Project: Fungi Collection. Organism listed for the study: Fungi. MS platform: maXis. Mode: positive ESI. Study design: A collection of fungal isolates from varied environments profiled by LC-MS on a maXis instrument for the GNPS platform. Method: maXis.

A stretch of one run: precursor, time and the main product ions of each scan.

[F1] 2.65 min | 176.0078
90.983;9,97.996;27,98.993;12,101.009;10,107.001;83,107.998;15,108.999;8,116.006;100,117.000;9,125.010;21,137.001;49,138.003;11,146.007;86,147.007;10

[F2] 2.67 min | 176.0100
97.996;30,98.992;6,107.000;62,107.995;6,108.996;11,116.006;100,117.004;4,125.011;19,137.000;42,138.003;4,140.959;6,146.005;41,147.007;12,148.003;6

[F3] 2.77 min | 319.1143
122.062;4,134.980;10,162.974;100,164.974;9,180.984;56,181.992;13,182.981;8,198.994;10,204.090;4,240.986;42,242.970;6,259.001;9,277.110;7,290.142;4

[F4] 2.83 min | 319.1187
148.955;5,162.974;100,163.982;16,179.086;6,180.982;30,182.979;6,198.994;22,240.981;62,241.045;5,241.149;5,241.982;11,258.993;10,281.069;8,290.176;10

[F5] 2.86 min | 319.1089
118.977;5,134.980;7,162.975;100,163.969;4,164.971;12,180.983;38,181.983;8,198.998;8,240.985;75,241.985;6

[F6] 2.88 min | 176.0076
97.996;44,106.999;78,107.993;13,108.985;7,116.006;100,116.997;16,118.006;10,125.016;13,137.001;38,137.997;11,139.027;8,146.006;33,147.001;11,147.016;13

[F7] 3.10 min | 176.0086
97.996;38,98.980;11,107.000;52,107.993;8,108.997;14,116.005;100,117.006;20,118.001;10,121.000;7,125.013;24,137.002;57,137.990;6,146.006;39,147.002;13

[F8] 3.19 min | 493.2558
230.084;2,257.113;76,258.113;18,259.131;100,260.131;17,261.111;3,261.144;2,275.123;7,276.126;5,277.136;7,278.152;3,415.145;2,415.235;2,416.113;4

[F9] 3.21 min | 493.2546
237.151;2,256.099;2,256.927;2,257.115;100,257.205;2,258.117;15,258.715;3,259.131;91,260.135;18,261.112;4,275.127;7,277.058;1,277.141;7,414.076;1

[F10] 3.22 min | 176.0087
90.984;7,97.996;53,106.998;89,107.997;14,108.996;9,115.981;10,116.008;94,117.000;25,125.010;17,137.001;100,137.998;11,146.005;65,147.003;31,148.005;11

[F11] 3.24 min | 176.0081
58.991;7,97.994;38,98.988;10,99.981;5,107.000;100,107.997;10,108.995;6,116.005;78,117.003;14,125.009;28,137.001;60,137.996;17,146.006;82,147.005;24

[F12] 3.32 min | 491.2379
225.004;3,251.128;3,257.115;100,258.118;19,259.131;22,260.133;3,275.098;5,275.126;12,276.139;6,277.149;3,413.168;3,413.219;4,488.300;4,489.289;4
